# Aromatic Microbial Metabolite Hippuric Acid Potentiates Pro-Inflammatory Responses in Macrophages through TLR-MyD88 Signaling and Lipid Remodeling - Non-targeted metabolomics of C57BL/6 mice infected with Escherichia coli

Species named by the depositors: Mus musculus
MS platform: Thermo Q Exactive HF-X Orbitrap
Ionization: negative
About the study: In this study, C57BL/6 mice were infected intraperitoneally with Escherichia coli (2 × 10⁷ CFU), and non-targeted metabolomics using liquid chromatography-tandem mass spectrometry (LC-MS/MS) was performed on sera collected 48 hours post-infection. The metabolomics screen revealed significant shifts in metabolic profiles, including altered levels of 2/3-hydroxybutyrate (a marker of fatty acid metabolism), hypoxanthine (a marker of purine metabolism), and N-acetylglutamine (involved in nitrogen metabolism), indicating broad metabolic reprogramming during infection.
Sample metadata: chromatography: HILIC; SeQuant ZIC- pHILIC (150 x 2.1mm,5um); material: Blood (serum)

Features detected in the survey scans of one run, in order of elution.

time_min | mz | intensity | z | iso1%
16.35 | 486.8162 | 2.0e5 | - | -
16.35 | 603.7725 | 1.8e5 | - | -
16.35 | 578.7736 | 1.8e5 | - | -
16.35 | 574.7701 | 1.4e5 | - | -
16.35 | 750.7096 | 1.0e5 | - | -
16.37 | 138.9415 | 4.9e6 | - | -
16.37 | 366.8441 | 7.9e5 | - | -
16.37 | 424.8292 | 4.2e5 | - | -
16.37 | 363.8601 | 3.7e5 | - | -
16.37 | 538.7804 | 3.3e5 | - | -
16.37 | 446.8232 | 2.8e5 | - | -
16.37 | 244.9318 | 2.7e5 | - | -
16.37 | 383.8563 | 2.7e5 | - | -
16.37 | 371.8466 | 2.2e5 | - | -
16.37 | 503.7931 | 2.1e5 | - | -
16.37 | 389.8418 | 1.7e5 | - | -
16.37 | 552.7878 | 1.7e5 | - | -
16.37 | 468.8052 | 1.6e5 | - | -
16.37 | 477.8114 | 1.6e5 | - | -
16.37 | 318.8769 | 1.6e5 | - | -
16.37 | 172.9579 | 1.5e5 | - | -
16.37 | 609.7576 | 1.4e5 | - | -
16.37 | 516.7981 | 1.3e5 | - | -
16.37 | 434.8150 | 1.0e5 | - | -
16.37 | 336.8618 | 9.7e4 | - | -
16.37 | 611.7591 | 9.5e4 | - | -
16.38 | 178.9341 | 2.5e6 | - | -
16.38 | 95.9857 | 1.2e6 | - | -
16.38 | 432.8161 | 1.0e6 | - | -
16.38 | 116.9285 | 1.0e6 | - | -
16.38 | 274.8872 | 6.9e5 | - | -
16.38 | 472.8086 | 4.0e5 | - | -
16.38 | 380.8515 | 3.5e5 | - | -
16.38 | 340.8589 | 3.3e5 | - | -
16.38 | 140.9396 | 3.0e5 | - | -
16.38 | 450.8107 | 2.9e5 | - | -
16.38 | 174.9521 | 2.3e5 | - | -
16.38 | 554.7546 | 2.2e5 | - | -
16.38 | 417.8248 | 2.0e5 | - | -
16.38 | 314.8798 | 1.6e5 | - | -
16.38 | 590.7440 | 1.4e5 | - | -
16.38 | 660.7189 | 1.4e5 | - | -
16.38 | 328.8498 | 1.4e5 | - | -
16.38 | 470.8067 | 1.3e5 | - | -
16.38 | 368.8424 | 1.2e5 | - | -
16.40 | 72.9697 | 1.9e6 | - | -
16.40 | 234.8946 | 7.1e5 | - | -
16.40 | 458.7977 | 2.6e5 | - | -
16.40 | 296.8949 | 2.2e5 | - | -
16.40 | 484.7795 | 1.7e5 | - | -
16.40 | 440.8031 | 1.6e5 | - | -
16.40 | 568.7622 | 1.5e5 | - | -
16.40 | 511.7798 | 1.5e5 | - | -
16.40 | 502.7899 | 1.4e5 | - | -
16.40 | 519.7668 | 1.4e5 | - | -
16.40 | 415.8232 | 1.1e5 | - | -
16.40 | 425.8118 | 1.1e5 | - | -
16.40 | 532.7726 | 1.1e5 | - | -
16.42 | 220.8873 | 2.3e6 | 1 | 2
16.42 | 260.8798 | 1.2e6 | - | -
16.42 | 326.8517 | 1.1e6 | - | -
16.42 | 448.7902 | 5.0e5 | - | -
16.42 | 174.9524 | 2.9e5 | - | -
16.42 | 462.7976 | 2.6e5 | - | -
16.42 | 488.7825 | 2.5e5 | - | -
16.42 | 304.8697 | 1.8e5 | - | -
16.42 | 252.9052 | 1.6e5 | - | -
16.42 | 570.7289 | 1.4e5 | - | -
16.42 | 527.7537 | 1.3e5 | - | -
16.42 | 183.9653 | 1.2e5 | - | -
16.42 | 606.7179 | 1.1e5 | - | -
16.42 | 466.7617 | 1.1e5 | - | -
16.42 | 492.7661 | 1.0e5 | - | -
16.42 | 174.9751 | 9.8e4 | - | -
16.44 | 139.9755 | 2.1e6 | - | -
16.44 | 342.8255 | 6.1e5 | - | -
16.44 | 382.8183 | 4.8e5 | - | -
16.44 | 262.8779 | 2.0e5 | - | -
16.44 | 141.9736 | 1.6e5 | - | -
16.44 | 584.7362 | 1.5e5 | - | -
16.44 | 474.7718 | 1.3e5 | - | -
16.44 | 548.7466 | 1.1e5 | - | -
16.44 | 450.7880 | 1.1e5 | - | -
16.44 | 252.8926 | 1.1e5 | - | -
16.44 | 466.7847 | 1.1e5 | - | -
16.44 | 97.9838 | 1.0e5 | - | -
16.44 | 200.9035 | 1.0e5 | - | -
16.44 | 535.7405 | 9.6e4 | - | -
16.44 | 282.8877 | 9.3e4 | - | -
16.46 | 95.9857 | 1.4e6 | - | -
16.46 | 396.8254 | 3.1e5 | - | -
16.46 | 464.7640 | 2.8e5 | - | -
16.46 | 344.8238 | 1.5e5 | - | -
16.46 | 600.7100 | 1.4e5 | - | -
16.46 | 504.7565 | 1.4e5 | - | -
16.46 | 74.9678 | 1.3e5 | - | -
16.46 | 500.7535 | 1.2e5 | - | -
16.46 | 216.9159 | 1.2e5 | - | -
16.46 | 278.8518 | 9.4e4 | - | -
16.46 | 518.7638 | 9.4e4 | - | -
16.48 | 121.0295 | 3.5e6 | - | -
16.48 | 198.9053 | 6.7e5 | - | -
16.48 | 398.7920 | 2.9e5 | - | -
16.48 | 516.7273 | 1.4e5 | - | -
16.48 | 156.9399 | 1.3e5 | - | -
16.48 | 119.0016 | 1.1e5 | - | -
16.50 | 93.0346 | 4.7e6 | - | -
16.50 | 212.9127 | 4.0e6 | - | -
16.50 | 236.8613 | 6.7e5 | - | -
16.50 | 154.9155 | 5.5e5 | - | -
16.50 | 358.7995 | 3.1e5 | - | -
16.50 | 214.9108 | 2.8e5 | - | -
16.50 | 478.7713 | 2.1e5 | - | -
16.50 | 260.9057 | 1.8e5 | - | -
16.50 | 480.7379 | 1.7e5 | - | -
16.50 | 320.8435 | 1.6e5 | - | -
16.50 | 238.8594 | 1.4e5 | - | -
16.50 | 414.7661 | 1.2e5 | - | -
16.50 | 292.8278 | 1.0e5 | - | -
16.50 | 163.0737 | 9.8e4 | - | -
16.52 | 334.8509 | 1.6e5 | - | -
16.52 | 306.8351 | 1.1e5 | - | -
16.52 | 350.8245 | 1.0e5 | - | -
16.52 | 360.7978 | 1.0e5 | - | -
16.52 | 532.7015 | 9.6e4 | - | -
16.54 | 276.8537 | 5.9e5 | - | -
16.54 | 412.7995 | 3.1e5 | - | -
16.54 | 356.8329 | 3.1e5 | - | -
16.54 | 312.8690 | 2.0e5 | - | -
16.54 | 428.7733 | 1.8e5 | - | -
16.54 | 616.6841 | 1.2e5 | - | -
16.54 | 524.7264 | 1.1e5 | - | -
16.54 | 464.7881 | 9.4e4 | - | -
16.55 | 129.0921 | 2.2e6 | - | -
16.55 | 250.8686 | 3.6e5 | - | -
16.55 | 174.9523 | 3.0e5 | - | -
16.55 | 372.8068 | 2.5e5 | - | -
16.55 | 508.7523 | 1.7e5 | - | -
16.57 | 290.8611 | 4.7e5 | - | -
16.57 | 494.7454 | 1.6e5 | - | -
16.59 | 470.7967 | 2.7e5 | - | -
16.59 | 492.7784 | 1.8e5 | - | -
16.59 | 486.7704 | 1.5e5 | - | -
16.61 | 448.8148 | 3.6e5 | - | -
16.61 | 426.8326 | 1.8e5 | - | -
16.61 | 646.7617 | 1.1e5 | - | -
16.65 | 410.8586 | 4.7e5 | - | -
16.65 | 668.7439 | 1.1e5 | - | -
16.67 | 388.8767 | 2.3e5 | - | -
16.69 | 101.0607 | 4.2e6 | - | -
16.69 | 143.1076 | 3.9e6 | - | -
16.69 | 121.0294 | 3.4e6 | - | -
16.69 | 78.9591 | 8.6e5 | - | -
16.69 | 432.8406 | 5.1e5 | - | -
16.69 | 630.7876 | 1.6e5 | - | -
16.69 | 476.8045 | 1.1e5 | - | -
16.71 | 608.8058 | 1.9e5 | - | -
16.71 | 586.8234 | 1.7e5 | - | -
16.71 | 174.9753 | 1.3e5 | - | -
16.71 | 652.7694 | 1.2e5 | - | -
16.73 | 196.9386 | 4.5e6 | - | -
16.73 | 157.1233 | 4.3e6 | - | -
16.73 | 144.9753 | 1.2e6 | - | -
16.73 | 424.8540 | 1.1e5 | - | -
16.74 | 115.0764 | 4.2e6 | - | -
16.74 | 454.8229 | 2.6e5 | - | -
16.74 | 364.8772 | 1.2e5 | - | -
16.76 | 101.0607 | 4.4e6 | - | -
16.76 | 129.0920 | 2.1e6 | - | -
16.76 | 174.9521 | 4.3e5 | - | -
16.76 | 324.8849 | 1.8e5 | - | -
16.76 | 174.9372 | 1.5e5 | - | -
16.76 | 460.8308 | 1.2e5 | - | -
16.78 | 93.0345 | 4.8e6 | - | -
16.78 | 96.9696 | 1.1e6 | - | -
16.78 | 174.9601 | 4.7e5 | - | -
16.80 | 84.0091 | 2.3e6 | - | -
16.80 | 103.9989 | 1.7e5 | - | -
16.80 | 306.8964 | 1.3e5 | - | -
16.80 | 307.8906 | 1.1e5 | - | -
16.80 | 317.8872 | 1.1e5 | - | -
16.82 | 218.9205 | 7.1e5 | - | -
16.82 | 280.9209 | 1.9e5 | - | -
16.82 | 438.8358 | 1.0e5 | - | -
16.84 | 196.9386 | 4.8e6 | - | -
16.84 | 416.8667 | 8.7e5 | - | -
16.84 | 258.9130 | 7.2e5 | - | -
16.84 | 236.9311 | 4.8e5 | - | -
16.84 | 174.9611 | 4.1e5 | - | -
16.84 | 438.8486 | 2.6e5 | - | -
16.84 | 636.7955 | 1.4e5 | - | -
16.86 | 157.1233 | 4.5e6 | - | -
16.86 | 614.8131 | 2.5e5 | - | -
16.86 | 276.9110 | 1.9e5 | - | -
16.86 | 174.9755 | 1.6e5 | - | -
16.88 | 121.0294 | 3.8e6 | - | -
16.88 | 194.9058 | 2.3e6 | - | -
16.88 | 116.9285 | 2.2e6 | - | -
16.88 | 93.0013 | 9.7e5 | - | -
16.88 | 298.9056 | 1.4e5 | - | -
16.88 | 174.9700 | 1.1e5 | - | -
16.88 | 254.9292 | 9.8e4 | - | -
16.91 | 115.0764 | 4.3e6 | - | -
16.91 | 143.1076 | 4.1e6 | - | -
16.91 | 73.0295 | 2.4e6 | - | -
16.93 | 94.9806 | 5.2e6 | - | -
16.93 | 101.0607 | 4.4e6 | - | -
16.93 | 171.1391 | 1.6e6 | - | -
16.93 | 394.8844 | 1.4e6 | 1 | 4
16.93 | 592.8310 | 4.3e5 | - | -
16.93 | 174.9694 | 1.1e5 | - | -
16.95 | 78.9585 | 1.3e5 | - | -
16.97 | 138.0195 | 4.7e6 | - | -
16.99 | 101.0607 | 4.6e6 | - | -
17.01 | 138.0196 | 5.0e6 | - | -
17.01 | 93.0345 | 4.8e6 | - | -
17.01 | 196.9386 | 4.7e6 | - | -
17.01 | 746.8148 | 1.6e5 | - | -
17.03 | 418.8428 | 1.1e5 | - | -
17.05 | 118.9181 | 2.1e5 | - | -
17.07 | 78.9590 | 1.1e6 | - | -
17.07 | 236.9185 | 2.6e5 | - | -
17.07 | 768.7965 | 1.2e5 | - | -
17.08 | 138.0196 | 4.9e6 | - | -
17.12 | 196.9386 | 4.3e6 | - | -
17.12 | 372.9025 | 2.2e6 | - | -
17.12 | 570.8488 | 7.3e5 | - | -
17.12 | 174.9519 | 4.4e5 | - | -
17.12 | 416.8543 | 2.0e5 | 1 | 36
17.16 | 87.0451 | 3.5e6 | - | -
17.16 | 234.9235 | 2.3e6 | - | -
17.16 | 395.8727 | 1.5e5 | - | -
17.16 | 436.8407 | 1.4e5 | - | -
17.16 | 405.8696 | 1.4e5 | - | -
17.16 | 235.9230 | 1.3e5 | - | -
17.16 | 594.8069 | 1.0e5 | - | -
17.18 | 94.9806 | 5.2e6 | - | -
17.18 | 101.0607 | 4.6e6 | - | -
17.18 | 116.9284 | 2.3e6 | - | -
17.18 | 89.0244 | 9.0e5 | - | -
17.18 | 614.8003 | 9.9e4 | - | -
17.20 | 194.9058 | 2.1e6 | - | -
17.20 | 86.9747 | 1.8e6 | - | -
17.22 | 196.9386 | 4.3e6 | - | -
17.22 | 236.9311 | 3.2e5 | - | -
17.22 | 106.9646 | 1.0e5 | - | -
17.24 | 93.0345 | 4.4e6 | - | -
17.24 | 121.0294 | 3.7e6 | - | -
17.25 | 157.1233 | 4.5e6 | - | -
17.25 | 143.1076 | 4.3e6 | - | -
17.25 | 73.0294 | 2.5e6 | - | -
17.25 | 84.0090 | 2.3e6 | - | -
17.27 | 115.0763 | 4.6e6 | - | -
17.27 | 174.9755 | 1.5e5 | - | -
17.27 | 174.9698 | 1.1e5 | - | -
17.29 | 129.0920 | 2.3e6 | - | -
17.31 | 174.9373 | 1.8e5 | - | -
17.33 | 174.9636 | 1.6e5 | - | -
17.35 | 94.9806 | 5.1e6 | - | -
17.35 | 157.1233 | 4.5e6 | - | -
17.35 | 196.9386 | 4.0e6 | - | -
17.35 | 116.9285 | 2.3e6 | - | -
17.35 | 592.8183 | 1.5e5 | - | -
17.35 | 410.8494 | 1.0e5 | - | -
17.37 | 138.0196 | 4.9e6 | - | -
17.37 | 143.1076 | 4.3e6 | - | -
17.37 | 214.9367 | 1.7e6 | - | -
17.37 | 191.0197 | 4.2e5 | - | -
17.39 | 100.9856 | 9.5e5 | - | -
17.41 | 93.0013 | 1.0e6 | - | -
17.41 | 196.8948 | 3.8e5 | - | -
17.42 | 174.9700 | 1.1e5 | - | -
17.46 | 138.0196 | 4.9e6 | - | -
17.46 | 93.0345 | 4.8e6 | - | -
17.46 | 194.9058 | 2.3e6 | - | -
17.46 | 96.9696 | 1.0e6 | - | -
17.46 | 394.8723 | 4.9e5 | - | -
17.46 | 174.9425 | 9.5e4 | - | -
17.48 | 87.0451 | 3.4e6 | - | -
17.50 | 94.9806 | 5.2e6 | - | -
17.50 | 89.0244 | 9.6e5 | - | -
17.50 | 174.9524 | 5.4e5 | - | -
17.52 | 156.9444 | 3.4e5 | - | -
17.56 | 93.0345 | 4.6e6 | - | -
17.58 | 121.0294 | 3.8e6 | - | -
17.58 | 84.0091 | 2.3e6 | - | -
17.58 | 116.9285 | 2.1e6 | - | -
17.58 | 100.9855 | 8.6e5 | - | -
17.58 | 80.9746 | 1.0e5 | - | -
17.59 | 101.0607 | 4.8e6 | - | -
17.59 | 143.1076 | 4.3e6 | - | -
17.59 | 94.9929 | 6.6e5 | - | -
17.59 | 314.8899 | 9.8e4 | - | -
17.61 | 93.0345 | 4.5e6 | - | -
17.61 | 157.1233 | 4.4e6 | - | -
17.61 | 78.9590 | 1.1e6 | - | -
17.63 | 87.0451 | 3.4e6 | - | -
17.65 | 86.9747 | 1.8e6 | - | -
17.71 | 129.0920 | 2.3e6 | - | -
17.73 | 93.0345 | 4.5e6 | - | -
17.73 | 174.9522 | 4.4e5 | - | -
17.73 | 158.9503 | 1.6e5 | - | -
17.75 | 100.9855 | 7.6e5 | - | -
17.75 | 276.8859 | 1.7e5 | - | -
17.77 | 174.9748 | 1.8e5 | - | -
17.78 | 101.0607 | 4.6e6 | - | -
17.80 | 93.0345 | 4.7e6 | - | -
17.80 | 157.1233 | 4.4e6 | - | -
17.80 | 73.0295 | 2.5e6 | - | -
17.80 | 96.9696 | 9.5e5 | - | -
17.80 | 94.9930 | 8.0e5 | - | -
17.80 | 256.8714 | 3.6e5 | - | -
17.82 | 84.0091 | 2.3e6 | - | -
17.82 | 570.8362 | 2.9e5 | - | -
17.84 | 594.7946 | 1.0e5 | - | -
17.86 | 214.9367 | 1.8e6 | - | -
17.86 | 174.9526 | 5.4e5 | - | -
17.86 | 174.9531 | 4.5e5 | - | -
17.86 | 174.9378 | 1.8e5 | - | -
17.86 | 174.9480 | 1.1e5 | - | -
17.88 | 138.0196 | 4.9e6 | - | -
17.88 | 115.0764 | 4.3e6 | - | -
17.88 | 143.1076 | 4.2e6 | - | -
17.88 | 121.0295 | 3.7e6 | - | -
17.90 | 101.0608 | 4.4e6 | - | -
17.90 | 116.9285 | 2.4e6 | - | -
17.90 | 548.8669 | 1.1e6 | - | -
17.90 | 176.9607 | 8.6e5 | - | -
17.92 | 93.0346 | 4.4e6 | - | -
17.94 | 86.9747 | 1.6e6 | - | -
17.94 | 351.9241 | 2.9e5 | - | -
17.94 | 396.8606 | 2.6e5 | - | -
17.95 | 194.9058 | 2.3e6 | - | -
17.95 | 334.8488 | 4.8e5 | - | -
17.95 | 203.1111 | 1.2e5 | - | -
17.97 | 196.9386 | 2.8e6 | - | -
17.97 | 174.9519 | 5.7e5 | - | -
17.99 | 174.9693 | 1.1e5 | - | -
18.01 | 115.0764 | 4.1e6 | - | -
18.01 | 89.0244 | 8.9e5 | - | -
18.03 | 78.9590 | 1.1e6 | - | -
18.03 | 94.9928 | 8.4e5 | - | -
18.05 | 116.9285 | 2.3e6 | - | -
18.05 | 96.9696 | 9.7e5 | - | -
18.07 | 194.9057 | 1.9e6 | - | -
18.07 | 549.8550 | 9.6e4 | - | -
18.09 | 138.0195 | 4.7e6 | - | -
18.09 | 196.9386 | 2.8e6 | - | -
18.09 | 78.9590 | 1.1e6 | - | -
18.09 | 352.8593 | 4.1e5 | - | -
18.11 | 121.0294 | 3.8e6 | - | -
18.11 | 116.9284 | 2.1e6 | - | -
18.11 | 174.9522 | 4.9e5 | - | -
18.11 | 256.9178 | 1.6e5 | - | -
18.11 | 174.9699 | 1.2e5 | - | -
18.12 | 93.0345 | 4.6e6 | - | -
18.12 | 276.8803 | 2.2e5 | - | -
18.12 | 350.9081 | 9.3e4 | - | -
18.14 | 129.0920 | 2.2e6 | - | -
18.14 | 86.9746 | 1.8e6 | - | -
18.14 | 724.8330 | 1.5e5 | - | -
18.16 | 157.1233 | 4.3e6 | - | -
18.18 | 94.9806 | 5.0e6 | - | -
18.18 | 272.8876 | 4.1e5 | - | -
18.18 | 549.8560 | 1.4e5 | 1 | 23
18.18 | 648.8210 | 1.0e5 | - | -
18.22 | 138.0195 | 4.9e6 | - | -
18.22 | 115.0763 | 4.4e6 | - | -
18.22 | 219.1754 | 3.4e6 | - | -
18.24 | 157.1233 | 4.4e6 | - | -
18.24 | 94.9929 | 8.6e5 | - | -
18.26 | 121.0294 | 3.7e6 | - | -
18.26 | 174.9638 | 1.3e5 | - | -
18.28 | 78.9590 | 1.1e6 | - | -
18.28 | 414.8589 | 2.6e5 | - | -
18.28 | 550.8305 | 2.5e5 | - | -
18.29 | 116.9285 | 2.2e6 | - | -
18.29 | 234.9235 | 1.9e6 | - | -
18.29 | 174.9611 | 5.0e5 | - | -
18.29 | 374.8666 | 4.1e5 | - | -
18.29 | 200.9531 | 2.2e5 | - | -
18.29 | 174.9748 | 1.8e5 | - | -
18.29 | 428.8221 | 1.2e5 | - | -
18.29 | 350.9329 | 9.9e4 | - | -
18.31 | 84.0091 | 2.3e6 | - | -
18.31 | 214.9367 | 1.9e6 | - | -
18.31 | 275.8819 | 8.7e5 | - | -
18.33 | 101.0607 | 4.5e6 | - | -
18.33 | 407.8382 | 1.5e5 | - | -
18.35 | 93.0345 | 4.6e6 | - | -
18.35 | 143.1076 | 4.3e6 | - | -
18.35 | 129.0920 | 2.3e6 | - | -
18.35 | 392.8770 | 1.4e6 | - | -
18.35 | 358.9066 | 2.4e5 | - | -
18.35 | 572.8125 | 2.2e5 | - | -
18.35 | 406.8403 | 1.8e5 | - | -
18.37 | 157.1233 | 4.3e6 | - | -
18.37 | 121.0294 | 3.8e6 | - | -
18.37 | 194.9058 | 1.9e6 | - | -
18.37 | 171.1391 | 1.5e6 | - | -
